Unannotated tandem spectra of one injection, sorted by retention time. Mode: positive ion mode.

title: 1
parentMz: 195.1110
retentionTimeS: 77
peaks:
  107.049: 47
  115.003: 8
  119.961: 8
  135.043: 100
  136.042: 7
  155.077: 6
  160.912: 6
  162.924: 6
  168.927: 6

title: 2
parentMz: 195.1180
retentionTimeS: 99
peaks:
  84.960: 17
  89.041: 12
  98.018: 16
  100.934: 10
  104.958: 11
  107.049: 58
  118.949: 12
  135.043: 100
  173.945: 10
  177.066: 13

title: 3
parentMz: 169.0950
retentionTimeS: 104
peaks:
  78.999: 15
  84.960: 100
  88.952: 20
  93.047: 11
  102.969: 15
  108.910: 12
  108.951: 9
  120.979: 10
  150.969: 8
  164.995: 12

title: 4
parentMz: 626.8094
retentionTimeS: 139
peaks:
  126.000: 10
  274.920: 11
  287.944: 10
  292.936: 10
  384.264: 9
  477.998: 9
  542.015: 12
  623.036: 72
  624.034: 100
  625.039: 16

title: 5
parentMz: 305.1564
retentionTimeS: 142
peaks:
  84.082: 17
  84.959: 18
  129.101: 8
  144.046: 10
  167.018: 9
  222.007: 12
  237.043: 8
  240.904: 8
  245.089: 12
  305.157: 100

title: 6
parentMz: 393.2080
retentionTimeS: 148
peaks:
  82.061: 9
  102.021: 10
  136.095: 16
  192.935: 14
  232.928: 9
  292.884: 11
  301.916: 11
  334.913: 10
  358.867: 11
  393.212: 100

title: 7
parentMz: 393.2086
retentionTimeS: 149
peaks:
  242.948: 11
  271.887: 9
  285.956: 11
  287.140: 9
  297.988: 15
  302.972: 9
  322.907: 9
  325.892: 9
  347.159: 9
  393.210: 100

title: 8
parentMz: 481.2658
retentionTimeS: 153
peaks:
  148.941: 14
  151.006: 9
  207.072: 10
  220.823: 9
  249.883: 12
  286.971: 11
  307.189: 11
  396.027: 11
  452.395: 10
  481.259: 100

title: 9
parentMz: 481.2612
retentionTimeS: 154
peaks:
  185.071: 8
  275.918: 10
  278.907: 9
  302.836: 12
  345.968: 9
  356.834: 11
  381.324: 10
  418.344: 12
  439.933: 9
  481.263: 100

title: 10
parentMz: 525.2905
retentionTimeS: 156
peaks:
  81.031: 9
  142.082: 11
  163.006: 9
  247.898: 12
  276.023: 11
  349.855: 11
  366.044: 9
  366.057: 10
  372.889: 12
  525.286: 100

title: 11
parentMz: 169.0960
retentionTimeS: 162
peaks:
  84.959: 100
  88.952: 5
  109.058: 7
  125.966: 8
  134.945: 6
  138.959: 11
  139.121: 10
  140.032: 7
  151.025: 10

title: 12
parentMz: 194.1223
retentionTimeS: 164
peaks:
  81.031: 8
  97.995: 9
  98.059: 14
  104.005: 7
  107.048: 92
  110.010: 9
  133.062: 9
  135.043: 100
  174.982: 8
  194.121: 14

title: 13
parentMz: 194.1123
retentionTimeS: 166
peaks:
  84.961: 7
  107.050: 46
  121.072: 5
  135.045: 100
  136.931: 6
  137.071: 5
  151.063: 6
  178.135: 4
  186.939: 9
  191.000: 5

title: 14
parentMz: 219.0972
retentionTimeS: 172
peaks:
  88.076: 42
  98.983: 44
  101.946: 42
  106.005: 38
  106.084: 35
  135.969: 34
  137.092: 36
  154.946: 44
  200.203: 100
  219.099: 36

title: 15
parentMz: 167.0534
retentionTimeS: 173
peaks:
  80.945: 11
  83.073: 9
  84.959: 100
  91.054: 10
  120.082: 31
  122.029: 8
  129.022: 8
  131.013: 9
  149.070: 13
  151.026: 10

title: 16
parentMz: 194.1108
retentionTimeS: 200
peaks:
  91.052: 7
  107.049: 76
  108.055: 14
  122.069: 7
  128.930: 8
  131.964: 6
  134.012: 7
  135.043: 100
  186.936: 6
  194.114: 13

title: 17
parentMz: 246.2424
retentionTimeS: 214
peaks:
  84.960: 21
  89.083: 15
  148.071: 10
  151.027: 12
  166.946: 10
  184.201: 12
  222.867: 13
  228.226: 10
  237.920: 12
  246.245: 100

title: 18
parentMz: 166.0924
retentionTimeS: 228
peaks:
  83.075: 7
  84.959: 100
  92.057: 5
  102.970: 10
  108.069: 5
  120.081: 6
  121.079: 9
  141.025: 10
  144.090: 7
  166.094: 6

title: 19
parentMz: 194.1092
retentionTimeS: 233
peaks:
  98.056: 7
  107.049: 46
  108.052: 21
  125.987: 9
  135.043: 100
  136.045: 9
  145.059: 8
  150.066: 5
  151.977: 7

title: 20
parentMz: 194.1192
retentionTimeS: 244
peaks:
  77.037: 7
  81.960: 5
  84.958: 6
  107.051: 42
  107.099: 5
  108.051: 5
  127.963: 5
  135.006: 5
  135.044: 100
  194.118: 14

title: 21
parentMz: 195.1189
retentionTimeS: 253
peaks:
  91.053: 8
  107.049: 51
  108.050: 7
  120.952: 7
  124.110: 13
  134.928: 7
  135.043: 100
  136.046: 22
  162.071: 8
  173.963: 7

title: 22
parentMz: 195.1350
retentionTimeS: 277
peaks:
  92.899: 7
  98.057: 9
  107.050: 46
  114.920: 7
  125.069: 9
  130.931: 5
  135.043: 100
  136.049: 21
  174.978: 11
  191.058: 7

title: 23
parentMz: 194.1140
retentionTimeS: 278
peaks:
  80.992: 6
  84.938: 4
  84.960: 11
  88.990: 5
  98.059: 5
  107.050: 63
  116.997: 5
  135.043: 100
  136.048: 17
  169.139: 6

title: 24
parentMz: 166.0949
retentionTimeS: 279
peaks:
  79.030: 9
  84.960: 100
  90.015: 13
  102.971: 20
  120.080: 20
  144.991: 8

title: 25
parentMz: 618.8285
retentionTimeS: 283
peaks:
  331.953: 15
  349.965: 11
  393.976: 13
  413.978: 9
  455.984: 16
  457.996: 12
  475.994: 27
  477.985: 38
  540.005: 100
  558.021: 23

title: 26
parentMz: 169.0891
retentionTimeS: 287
peaks:
  84.960: 100
  85.963: 11
  88.952: 8
  92.050: 7
  97.994: 10
  98.058: 7
  104.962: 5
  121.090: 11
  130.999: 10

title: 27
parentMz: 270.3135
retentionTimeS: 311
peaks:
  84.957: 8
  147.043: 8
  178.939: 16
  181.961: 7
  182.920: 10
  186.222: 64
  187.223: 15
  206.932: 16
  254.250: 24
  270.315: 100

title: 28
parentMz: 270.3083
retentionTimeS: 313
peaks:
  86.096: 20
  128.962: 19
  131.995: 15
  142.955: 17
  186.222: 100
  187.224: 15
  188.914: 17
  204.930: 17
  237.097: 25
  255.106: 17

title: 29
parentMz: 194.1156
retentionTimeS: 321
peaks:
  96.054: 9
  104.001: 8
  107.052: 27
  108.961: 8
  113.941: 9
  135.045: 100
  136.049: 7
  150.103: 7
  168.994: 5
  194.117: 26

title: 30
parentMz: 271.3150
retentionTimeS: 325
peaks:
  88.076: 6
  102.126: 7
  114.915: 7
  143.967: 5
  181.845: 6
  186.219: 100
  187.221: 17
  188.228: 12
  254.247: 7
  269.289: 6

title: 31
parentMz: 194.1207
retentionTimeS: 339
peaks:
  95.050: 5
  107.049: 100
  108.896: 4
  108.945: 4
  123.092: 4
  135.044: 75
  135.076: 5
  137.011: 5
  194.120: 24

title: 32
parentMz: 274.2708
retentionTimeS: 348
peaks:
  78.924: 9
  128.952: 8
  160.925: 13
  177.011: 11
  177.929: 10
  186.921: 8
  190.090: 8
  207.135: 8
  254.248: 9
  274.272: 100

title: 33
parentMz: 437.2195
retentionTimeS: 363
peaks:
  90.981: 66
  158.977: 45
  205.083: 71
  293.168: 46
  298.901: 35
  299.130: 31
  303.119: 71
  320.885: 49
  381.247: 94
  435.276: 100

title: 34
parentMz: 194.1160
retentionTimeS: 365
peaks:
  98.055: 7
  105.066: 6
  107.051: 46
  108.067: 6
  133.068: 13
  135.044: 100
  136.046: 17
  136.077: 8
  191.997: 7
  194.118: 22

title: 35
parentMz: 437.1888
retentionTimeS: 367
peaks:
  80.948: 11
  84.081: 9
  158.965: 11
  255.068: 13
  255.245: 11
  273.097: 8
  282.896: 11
  385.311: 9
  435.262: 9
  437.195: 100

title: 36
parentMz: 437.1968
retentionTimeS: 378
peaks:
  107.085: 100
  116.967: 83
  140.073: 70
  140.964: 68
  156.962: 70
  176.955: 87
  255.067: 70
  279.155: 70
  303.186: 72
  310.141: 72

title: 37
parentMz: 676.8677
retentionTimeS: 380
peaks:
  158.964: 15
  158.991: 10
  200.950: 100
  226.951: 25
  264.924: 19
  336.926: 30
  404.920: 11
  405.921: 10
  437.197: 11
  477.218: 10

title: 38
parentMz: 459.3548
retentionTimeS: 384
peaks:
  119.083: 10
  135.002: 14
  142.978: 11
  184.894: 9
  252.881: 5
  410.805: 6
  439.252: 8
  456.919: 6
  459.352: 100

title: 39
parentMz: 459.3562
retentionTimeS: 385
peaks:
  207.109: 8
  250.905: 11
  252.885: 9
  252.967: 9
  259.087: 13
  270.229: 9
  270.957: 9
  391.241: 9
  403.167: 8
  459.352: 100

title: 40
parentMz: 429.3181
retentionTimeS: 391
peaks:
  90.976: 18
  158.964: 9
  226.952: 3
  229.100: 3
  280.718: 4
  324.327: 5
  380.009: 4
  403.185: 3
  427.302: 8
  429.318: 100

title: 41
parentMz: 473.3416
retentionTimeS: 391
peaks:
  90.975: 11
  109.101: 5
  182.895: 4
  200.953: 13
  201.954: 4
  226.955: 6
  249.172: 5
  305.169: 4
  471.323: 5
  473.345: 100

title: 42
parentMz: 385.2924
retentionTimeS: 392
peaks:
  167.071: 3
  207.033: 5
  209.017: 4
  223.064: 12
  225.043: 29
  280.107: 5
  281.050: 5
  299.062: 16
  383.269: 4
  385.291: 100

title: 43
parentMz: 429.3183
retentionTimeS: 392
peaks:
  90.976: 31
  125.093: 2
  158.964: 18
  311.297: 2
  324.333: 4
  361.139: 3
  375.237: 2
  383.263: 3
  427.301: 2
  429.319: 100

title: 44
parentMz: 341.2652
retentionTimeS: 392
peaks:
  100.074: 5
  110.098: 6
  142.127: 6
  143.981: 4
  153.092: 5
  163.149: 4
  166.046: 4
  184.894: 6
  321.317: 6
  341.264: 100

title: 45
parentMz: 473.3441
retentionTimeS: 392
peaks:
  200.953: 15
  203.075: 3
  227.954: 3
  357.056: 3
  380.358: 3
  400.083: 5
  405.223: 3
  414.255: 3
  415.295: 3
  473.344: 100

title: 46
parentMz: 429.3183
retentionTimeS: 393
peaks:
  90.976: 24
  92.982: 3
  158.964: 13
  167.995: 5
  184.891: 3
  213.206: 4
  226.951: 11
  372.154: 4
  427.290: 4
  429.318: 100

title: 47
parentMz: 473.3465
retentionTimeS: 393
peaks:
  81.068: 4
  130.962: 6
  136.125: 4
  140.958: 5
  200.953: 16
  288.151: 6
  294.887: 5
  415.302: 10
  471.293: 7
  473.349: 100

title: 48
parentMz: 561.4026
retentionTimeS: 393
peaks:
  123.042: 8
  158.966: 15
  184.890: 8
  200.950: 13
  223.923: 9
  251.943: 9
  264.920: 8
  292.193: 8
  542.276: 8
  561.401: 100

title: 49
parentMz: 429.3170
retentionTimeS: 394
peaks:
  90.976: 49
  158.965: 52
  159.971: 6
  226.950: 8
  244.214: 5
  313.141: 5
  324.334: 11
  427.272: 4
  427.308: 6
  429.318: 100

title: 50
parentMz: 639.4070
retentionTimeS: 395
peaks:
  120.989: 11
  128.952: 12
  163.906: 13
  200.950: 25
  355.331: 12
  407.948: 13
  410.061: 13
  636.456: 11
  637.098: 20
  639.407: 100

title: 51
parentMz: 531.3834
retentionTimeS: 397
peaks:
  90.976: 11
  95.087: 9
  191.025: 10
  200.954: 11
  329.922: 8
  417.986: 8
  431.329: 13
  477.195: 9
  529.379: 9
  531.389: 100

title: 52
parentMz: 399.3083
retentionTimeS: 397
peaks:
  128.953: 6
  139.071: 6
  160.969: 4
  225.090: 5
  232.190: 5
  284.175: 5
  383.285: 7
  396.470: 7
  397.303: 12
  399.306: 100

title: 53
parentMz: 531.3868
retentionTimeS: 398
peaks:
  90.969: 8
  158.968: 15
  188.968: 7
  229.096: 7
  260.239: 9
  262.863: 7
  284.267: 10
  397.092: 7
  529.376: 16
  531.389: 100

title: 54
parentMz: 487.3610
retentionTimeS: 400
peaks:
  90.976: 3
  228.232: 4
  255.230: 3
  256.262: 3
  283.260: 11
  311.296: 5
  312.298: 4
  484.473: 4
  485.474: 4
  487.362: 100

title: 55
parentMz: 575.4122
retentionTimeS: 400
peaks:
  97.024: 2
  163.038: 3
  174.951: 3
  200.952: 5
  226.952: 3
  237.112: 2
  240.237: 3
  437.190: 4
  573.396: 3
  575.413: 100

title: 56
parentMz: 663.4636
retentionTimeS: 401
peaks:
  158.963: 19
  184.887: 12
  200.950: 15
  252.872: 21
  254.877: 9
  346.792: 10
  375.303: 10
  389.854: 9
  457.147: 9
  663.466: 100

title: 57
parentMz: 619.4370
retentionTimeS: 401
peaks:
  393.972: 21
  413.977: 9
  415.971: 18
  455.986: 10
  457.983: 10
  475.999: 11
  477.992: 35
  540.006: 100
  558.021: 20
  619.443: 81

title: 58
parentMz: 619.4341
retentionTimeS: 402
peaks:
  158.967: 10
  331.951: 18
  345.244: 12
  393.966: 16
  456.006: 15
  475.991: 28
  477.990: 37
  540.005: 91
  558.022: 35
  619.439: 100

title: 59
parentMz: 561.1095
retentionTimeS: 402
peaks:
  128.954: 25
  153.131: 34
  163.032: 24
  170.959: 23
  218.922: 27
  226.950: 71
  355.290: 28
  378.922: 25
  559.511: 34
  561.115: 100

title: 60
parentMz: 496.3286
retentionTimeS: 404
peaks:
  83.060: 10
  90.976: 54
  158.964: 77
  212.236: 8
  226.951: 100
  355.232: 9
  359.210: 9
  419.394: 8
  494.248: 8
  496.332: 27

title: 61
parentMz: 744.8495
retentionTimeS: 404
peaks:
  200.951: 77
  226.947: 18
  268.849: 7
  301.179: 7
  336.925: 100
  366.847: 7
  404.919: 21
  437.194: 7
  471.310: 7
  529.416: 6

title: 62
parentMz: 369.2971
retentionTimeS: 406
peaks:
  95.086: 11
  150.001: 6
  164.935: 6
  184.889: 38
  185.891: 13
  266.303: 6
  283.273: 9
  285.011: 5
  331.263: 6
  369.296: 100

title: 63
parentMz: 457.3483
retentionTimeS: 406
peaks:
  109.098: 8
  119.084: 8
  121.029: 10
  184.889: 53
  212.201: 19
  226.176: 8
  285.146: 8
  298.214: 9
  455.333: 13
  457.350: 100

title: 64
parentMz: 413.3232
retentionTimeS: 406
peaks:
  119.085: 7
  231.084: 8
  237.102: 6
  278.062: 6
  297.282: 6
  343.225: 14
  345.231: 6
  354.201: 8
  411.478: 5
  413.320: 100

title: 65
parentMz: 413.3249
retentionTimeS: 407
peaks:
  84.062: 5
  128.952: 5
  133.100: 5
  164.935: 4
  242.250: 3
  312.301: 4
  343.129: 5
  390.172: 5
  409.051: 4
  413.326: 100

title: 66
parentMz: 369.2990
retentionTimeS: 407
peaks:
  91.058: 9
  145.098: 8
  161.135: 8
  184.889: 57
  250.973: 9
  265.093: 12
  285.017: 27
  299.058: 10
  309.209: 10
  369.298: 100

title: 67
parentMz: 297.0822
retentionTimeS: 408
peaks:
  90.977: 100
  158.961: 12
  184.891: 32
  226.042: 19
  248.993: 24
  265.014: 22
  266.989: 15
  268.997: 25
  281.052: 43
  284.025: 15

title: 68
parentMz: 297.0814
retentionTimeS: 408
peaks:
  90.976: 100
  105.071: 7
  158.962: 21
  184.891: 7
  238.113: 8
  265.019: 6
  267.992: 5
  281.059: 11
  282.052: 5
  283.031: 9

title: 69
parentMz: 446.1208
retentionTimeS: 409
peaks:
  128.953: 29
  169.060: 8
  184.884: 13
  198.961: 7
  223.091: 9
  302.857: 7
  324.982: 14
  325.270: 9
  443.333: 100
  444.335: 79

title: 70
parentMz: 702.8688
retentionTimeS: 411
peaks:
  90.976: 5
  158.963: 20
  200.952: 9
  226.951: 100
  227.953: 7
  235.110: 4
  294.865: 5
  294.941: 8
  362.925: 17
  437.185: 6

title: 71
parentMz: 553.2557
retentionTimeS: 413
peaks:
  226.952: 3
  301.294: 3
  419.178: 8
  420.185: 4
  550.377: 5
  550.526: 3
  550.632: 11
  551.357: 4
  551.627: 4
  553.257: 100

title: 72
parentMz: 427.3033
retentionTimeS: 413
peaks:
  90.976: 100
  149.033: 7
  158.963: 53
  184.891: 7
  189.011: 13
  226.951: 28
  357.148: 11
  358.152: 12
  425.245: 9
  427.305: 78

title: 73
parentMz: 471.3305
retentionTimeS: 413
peaks:
  90.977: 8
  166.065: 10
  200.953: 45
  201.956: 11
  240.230: 10
  266.856: 8
  411.325: 11
  437.219: 11
  469.359: 12
  471.330: 100

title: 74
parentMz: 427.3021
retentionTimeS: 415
peaks:
  90.976: 97
  153.095: 8
  158.964: 85
  189.017: 7
  195.098: 8
  226.954: 8
  357.158: 13
  372.290: 7
  425.288: 25
  427.302: 100

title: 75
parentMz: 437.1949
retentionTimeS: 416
peaks:
  83.059: 8
  90.973: 7
  145.099: 8
  184.889: 30
  252.877: 31
  279.080: 6
  320.858: 12
  347.182: 8
  419.281: 7
  437.192: 100

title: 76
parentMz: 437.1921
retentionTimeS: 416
peaks:
  184.006: 5
  184.890: 32
  249.141: 5
  252.887: 4
  336.221: 5
  357.149: 6
  371.159: 4
  434.295: 4
  435.334: 6
  437.195: 100

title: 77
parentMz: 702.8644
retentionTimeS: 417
peaks:
  83.059: 3
  90.977: 11
  158.963: 27
  200.946: 4
  226.952: 100
  227.961: 4
  310.103: 3
  345.232: 2
  362.927: 12
  430.915: 5

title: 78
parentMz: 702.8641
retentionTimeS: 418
peaks:
  90.975: 16
  158.967: 16
  184.075: 4
  226.951: 100
  293.141: 4
  304.974: 4
  362.847: 5
  362.921: 8
  430.909: 9
  435.232: 4

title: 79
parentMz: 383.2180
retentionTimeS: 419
peaks:
  90.974: 30
  116.054: 88
  172.120: 100
  173.119: 34
  184.898: 37
  199.166: 40
  225.014: 35
  269.124: 36
  323.199: 31
  381.242: 33

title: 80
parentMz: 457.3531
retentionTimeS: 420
peaks:
  119.087: 7
  135.083: 5
  184.887: 10
  191.104: 4
  213.126: 4
  252.875: 7
  424.280: 5
  450.754: 4
  455.285: 6
  457.350: 100

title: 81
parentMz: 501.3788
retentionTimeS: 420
peaks:
  83.059: 11
  90.976: 100
  158.964: 71
  182.898: 7
  184.891: 20
  226.953: 68
  240.232: 9
  252.871: 21
  320.863: 9
  501.375: 81

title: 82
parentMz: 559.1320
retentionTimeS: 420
peaks:
  90.976: 7
  128.951: 5
  158.963: 7
  200.954: 6
  226.949: 10
  283.261: 14
  311.294: 18
  312.298: 6
  357.147: 9
  559.132: 100

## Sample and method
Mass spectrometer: maXis
Method: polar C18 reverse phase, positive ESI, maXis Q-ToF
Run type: blank
Study: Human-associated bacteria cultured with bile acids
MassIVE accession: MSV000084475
